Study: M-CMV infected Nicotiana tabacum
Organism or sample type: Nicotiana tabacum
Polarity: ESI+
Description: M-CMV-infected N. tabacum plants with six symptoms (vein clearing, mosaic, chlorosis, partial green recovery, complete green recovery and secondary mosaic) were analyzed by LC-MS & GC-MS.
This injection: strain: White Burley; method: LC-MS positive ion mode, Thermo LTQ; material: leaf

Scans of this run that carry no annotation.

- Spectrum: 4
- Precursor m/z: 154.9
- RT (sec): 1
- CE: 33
# peak_mz|Rel. Int. (%)
95.0|5
109.0|19
110.0|8
121.8|5
135.8|62
136.8|100
155.1|8
END

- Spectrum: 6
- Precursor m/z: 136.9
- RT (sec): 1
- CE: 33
# peak_mz|Rel. Int. (%)
118.1|4
118.9|100
END

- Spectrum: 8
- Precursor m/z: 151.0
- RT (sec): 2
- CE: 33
# peak_mz|Rel. Int. (%)
122.0|6
123.0|46
124.1|6
131.9|18
132.9|100
151.0|23
END

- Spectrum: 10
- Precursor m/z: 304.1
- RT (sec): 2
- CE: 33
# peak_mz|Rel. Int. (%)
199.1|21
286.3|12
286.9|100
END

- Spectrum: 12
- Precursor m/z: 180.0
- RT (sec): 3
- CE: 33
# peak_mz|Rel. Int. (%)
123.0|5
132.3|19
133.0|71
134.0|58
135.1|15
146.9|11
151.0|5
161.0|15
162.1|22
163.2|100
END

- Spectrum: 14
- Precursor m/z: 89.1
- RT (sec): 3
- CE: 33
# peak_mz|Rel. Int. (%)
60.8|19
88.9|100
END

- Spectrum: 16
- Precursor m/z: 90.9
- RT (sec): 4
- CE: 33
# peak_mz|Rel. Int. (%)
62.0|3
72.9|14
90.9|100
END

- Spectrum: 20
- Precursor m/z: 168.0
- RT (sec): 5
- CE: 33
# peak_mz|Rel. Int. (%)
120.9|26
122.0|18
134.9|6
138.8|8
139.9|12
149.1|35
149.9|100
151.0|55
167.9|4
END

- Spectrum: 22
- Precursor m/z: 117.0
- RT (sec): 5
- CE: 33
# peak_mz|Rel. Int. (%)
60.8|46
69.9|6
70.9|6
71.9|7
74.0|10
74.8|7
83.8|100
84.8|15
87.8|8
89.0|7
98.0|14
98.9|46
99.9|13
117.1|78
END

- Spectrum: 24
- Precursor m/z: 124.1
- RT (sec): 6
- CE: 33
# peak_mz|Rel. Int. (%)
67.9|6
106.8|100
124.0|42
END

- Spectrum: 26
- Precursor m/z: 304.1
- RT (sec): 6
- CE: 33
# peak_mz|Rel. Int. (%)
199.0|21
286.8|100
END

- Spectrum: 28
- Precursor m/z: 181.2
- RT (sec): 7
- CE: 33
# peak_mz|Rel. Int. (%)
132.2|6
133.1|63
134.1|100
135.0|35
162.0|7
163.0|38
164.0|7
END

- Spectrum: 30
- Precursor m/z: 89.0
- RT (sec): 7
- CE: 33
# peak_mz|Rel. Int. (%)
60.8|23
88.9|100
END

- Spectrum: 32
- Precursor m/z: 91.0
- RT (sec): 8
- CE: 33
# peak_mz|Rel. Int. (%)
61.0|1
61.9|2
72.8|15
90.9|100
END

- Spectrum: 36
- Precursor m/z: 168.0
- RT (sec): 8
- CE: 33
# peak_mz|Rel. Int. (%)
121.0|24
122.1|13
123.1|5
134.9|8
139.1|6
139.9|10
149.0|33
149.9|100
151.1|51
END

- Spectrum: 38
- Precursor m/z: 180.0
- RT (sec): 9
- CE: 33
# peak_mz|Rel. Int. (%)
122.9|6
132.0|13
133.0|58
133.9|32
135.0|12
146.9|5
151.0|6
161.0|18
162.2|21
163.1|100
END

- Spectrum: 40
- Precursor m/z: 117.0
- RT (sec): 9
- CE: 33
# peak_mz|Rel. Int. (%)
60.9|40
69.9|7
71.9|7
72.9|5
74.0|10
75.0|7
83.9|100
84.9|17
88.0|11
88.9|7
97.9|17
98.8|48
99.9|17
117.1|73
END

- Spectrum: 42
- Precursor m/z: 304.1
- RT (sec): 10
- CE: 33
# peak_mz|Rel. Int. (%)
199.0|17
286.8|100
END

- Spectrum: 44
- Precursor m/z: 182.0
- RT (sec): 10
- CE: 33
# peak_mz|Rel. Int. (%)
132.9|46
134.0|100
135.0|40
135.9|7
163.3|13
164.0|24
165.1|5
END

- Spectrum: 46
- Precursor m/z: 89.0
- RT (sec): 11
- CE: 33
# peak_mz|Rel. Int. (%)
60.8|23
88.9|100
END

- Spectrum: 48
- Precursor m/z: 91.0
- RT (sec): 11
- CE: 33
# peak_mz|Rel. Int. (%)
60.8|1
61.9|2
71.9|1
72.9|14
90.9|100
END

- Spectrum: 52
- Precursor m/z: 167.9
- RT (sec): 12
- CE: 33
# peak_mz|Rel. Int. (%)
121.0|25
122.0|12
123.0|5
134.9|8
139.0|8
140.0|8
149.0|32
149.8|100
151.1|45
167.9|5
END

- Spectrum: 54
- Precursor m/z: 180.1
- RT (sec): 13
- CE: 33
# peak_mz|Rel. Int. (%)
132.0|13
132.9|77
134.0|95
135.0|26
151.1|5
160.9|10
161.9|14
163.1|100
180.1|4
END

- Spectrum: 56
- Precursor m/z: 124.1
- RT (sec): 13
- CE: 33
# peak_mz|Rel. Int. (%)
67.9|7
106.0|5
106.9|100
124.0|44
END

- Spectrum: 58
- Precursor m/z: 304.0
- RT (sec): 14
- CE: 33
# peak_mz|Rel. Int. (%)
199.1|21
286.9|100
END

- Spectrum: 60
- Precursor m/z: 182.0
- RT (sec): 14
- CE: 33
# peak_mz|Rel. Int. (%)
133.0|48
134.1|100
135.0|44
136.0|6
163.0|9
163.9|24
164.9|4
END

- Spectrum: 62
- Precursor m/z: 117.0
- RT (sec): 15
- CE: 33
# peak_mz|Rel. Int. (%)
60.8|39
69.8|6
71.9|6
73.9|8
74.9|5
83.9|100
84.9|15
88.0|11
89.0|6
98.1|12
99.0|43
99.9|11
116.9|64
END

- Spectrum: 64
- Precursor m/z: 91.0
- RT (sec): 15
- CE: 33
# peak_mz|Rel. Int. (%)
61.0|1
62.0|1
72.9|12
90.8|100
END

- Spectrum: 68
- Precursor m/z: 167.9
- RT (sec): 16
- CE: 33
# peak_mz|Rel. Int. (%)
121.1|32
122.1|17
135.0|7
139.0|10
140.1|10
149.1|48
150.0|100
151.1|51
167.9|5
END

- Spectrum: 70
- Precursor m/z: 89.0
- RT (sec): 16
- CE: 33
# peak_mz|Rel. Int. (%)
60.8|21
88.9|100
END

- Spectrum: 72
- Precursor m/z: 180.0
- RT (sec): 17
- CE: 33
# peak_mz|Rel. Int. (%)
122.9|6
131.9|9
133.0|41
134.0|29
135.0|11
151.0|7
161.1|13
162.1|18
163.1|100
END

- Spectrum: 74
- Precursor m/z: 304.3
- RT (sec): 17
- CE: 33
# peak_mz|Rel. Int. (%)
199.1|17
286.1|6
286.8|100
END

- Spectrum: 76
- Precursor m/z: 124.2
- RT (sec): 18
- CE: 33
# peak_mz|Rel. Int. (%)
67.8|6
106.8|100
124.0|44
END

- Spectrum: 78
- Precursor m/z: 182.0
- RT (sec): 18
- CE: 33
# peak_mz|Rel. Int. (%)
133.1|57
134.0|100
135.0|46
136.1|7
161.9|5
163.2|12
164.0|24
165.1|6
END

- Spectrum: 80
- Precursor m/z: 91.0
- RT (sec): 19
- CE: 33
# peak_mz|Rel. Int. (%)
61.9|1
63.0|1
72.8|13
73.9|1
90.8|100
END

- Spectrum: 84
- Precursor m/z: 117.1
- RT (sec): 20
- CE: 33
# peak_mz|Rel. Int. (%)
57.1|4
60.8|61
69.8|9
71.9|11
73.9|12
74.8|7
83.8|100
84.9|24
88.0|12
89.0|8
97.9|15
99.0|50
100.0|20
116.9|64
END

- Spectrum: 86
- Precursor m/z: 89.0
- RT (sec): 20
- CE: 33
# peak_mz|Rel. Int. (%)
60.8|24
88.9|100
END

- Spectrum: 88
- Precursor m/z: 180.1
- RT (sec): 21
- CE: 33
# peak_mz|Rel. Int. (%)
123.0|5
132.1|12
133.0|76
134.0|92
135.1|24
151.0|5
160.9|13
162.0|19
163.0|100
END

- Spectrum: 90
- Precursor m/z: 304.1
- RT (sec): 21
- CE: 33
# peak_mz|Rel. Int. (%)
199.0|22
286.3|15
286.9|100
END

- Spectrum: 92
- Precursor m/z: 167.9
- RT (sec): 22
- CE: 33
# peak_mz|Rel. Int. (%)
121.1|27
122.0|14
134.9|5
139.0|7
140.0|10
149.0|31
149.9|100
151.0|60
END

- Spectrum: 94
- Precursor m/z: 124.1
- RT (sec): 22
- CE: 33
# peak_mz|Rel. Int. (%)
67.9|6
106.0|4
107.0|100
123.8|48
END

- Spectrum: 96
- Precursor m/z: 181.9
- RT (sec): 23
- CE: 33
# peak_mz|Rel. Int. (%)
133.1|52
134.1|100
135.1|41
136.1|6
163.1|7
164.0|22
165.1|4
END

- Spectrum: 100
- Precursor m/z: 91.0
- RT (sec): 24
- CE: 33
# peak_mz|Rel. Int. (%)
61.8|2
72.9|17
90.8|100
END

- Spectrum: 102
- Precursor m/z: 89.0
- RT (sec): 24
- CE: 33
# peak_mz|Rel. Int. (%)
60.7|21
88.9|100
END

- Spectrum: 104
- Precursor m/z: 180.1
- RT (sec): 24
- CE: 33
# peak_mz|Rel. Int. (%)
132.0|9
133.0|69
134.0|96
135.0|29
151.0|7
160.9|11
162.1|23
162.9|100
END

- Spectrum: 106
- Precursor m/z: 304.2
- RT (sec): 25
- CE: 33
# peak_mz|Rel. Int. (%)
199.0|17
286.9|100
END

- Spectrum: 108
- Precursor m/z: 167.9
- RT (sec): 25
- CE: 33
# peak_mz|Rel. Int. (%)
120.9|38
122.0|16
123.1|7
134.9|5
139.0|11
140.0|12
148.9|36
149.8|100
150.9|60
167.9|6
END

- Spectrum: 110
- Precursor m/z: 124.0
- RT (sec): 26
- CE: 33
# peak_mz|Rel. Int. (%)
67.9|6
106.9|100
123.9|46
END

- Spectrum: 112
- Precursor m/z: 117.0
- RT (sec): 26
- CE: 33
# peak_mz|Rel. Int. (%)
60.9|34
70.0|5
71.9|5
73.9|8
74.9|5
83.9|100
84.8|16
87.9|12
89.0|7
97.8|12
99.0|40
99.9|13
117.2|92
END

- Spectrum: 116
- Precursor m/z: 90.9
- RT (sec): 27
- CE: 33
# peak_mz|Rel. Int. (%)
60.9|2
62.0|3
72.9|23
90.8|100
END

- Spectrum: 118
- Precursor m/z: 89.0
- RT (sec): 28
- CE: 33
# peak_mz|Rel. Int. (%)
60.9|26
88.9|100
END

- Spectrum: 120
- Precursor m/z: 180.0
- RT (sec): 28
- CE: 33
# peak_mz|Rel. Int. (%)
123.0|5
132.1|9
133.0|51
133.9|48
134.9|13
150.9|6
160.9|9
162.1|16
163.0|100
END

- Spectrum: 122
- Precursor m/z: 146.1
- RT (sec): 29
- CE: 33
# peak_mz|Rel. Int. (%)
71.9|46
75.0|25
112.0|14
129.0|100
146.1|5
END

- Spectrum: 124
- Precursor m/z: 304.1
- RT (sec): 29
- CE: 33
# peak_mz|Rel. Int. (%)
199.0|17
286.0|8
286.8|100
END

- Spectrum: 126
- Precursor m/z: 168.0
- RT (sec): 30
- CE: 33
# peak_mz|Rel. Int. (%)
120.9|25
122.0|17
123.0|5
135.0|6
139.0|10
140.0|8
149.1|26
149.9|100
151.1|47
END

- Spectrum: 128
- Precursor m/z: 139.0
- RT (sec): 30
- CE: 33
# peak_mz|Rel. Int. (%)
68.8|8
94.9|6
111.0|5
120.7|100
139.0|23
END

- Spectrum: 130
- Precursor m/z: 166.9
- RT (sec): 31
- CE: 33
# peak_mz|Rel. Int. (%)
120.9|8
148.8|100
167.0|5
END

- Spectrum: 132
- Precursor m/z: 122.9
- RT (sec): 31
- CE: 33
# peak_mz|Rel. Int. (%)
103.9|4
104.8|100
123.0|13
END

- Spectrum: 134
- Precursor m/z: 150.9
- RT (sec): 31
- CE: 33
# peak_mz|Rel. Int. (%)
122.9|6
132.0|8
132.8|100
151.0|11
END

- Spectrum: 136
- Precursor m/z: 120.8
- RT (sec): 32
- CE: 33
# peak_mz|Rel. Int. (%)
102.8|100
120.8|4
END
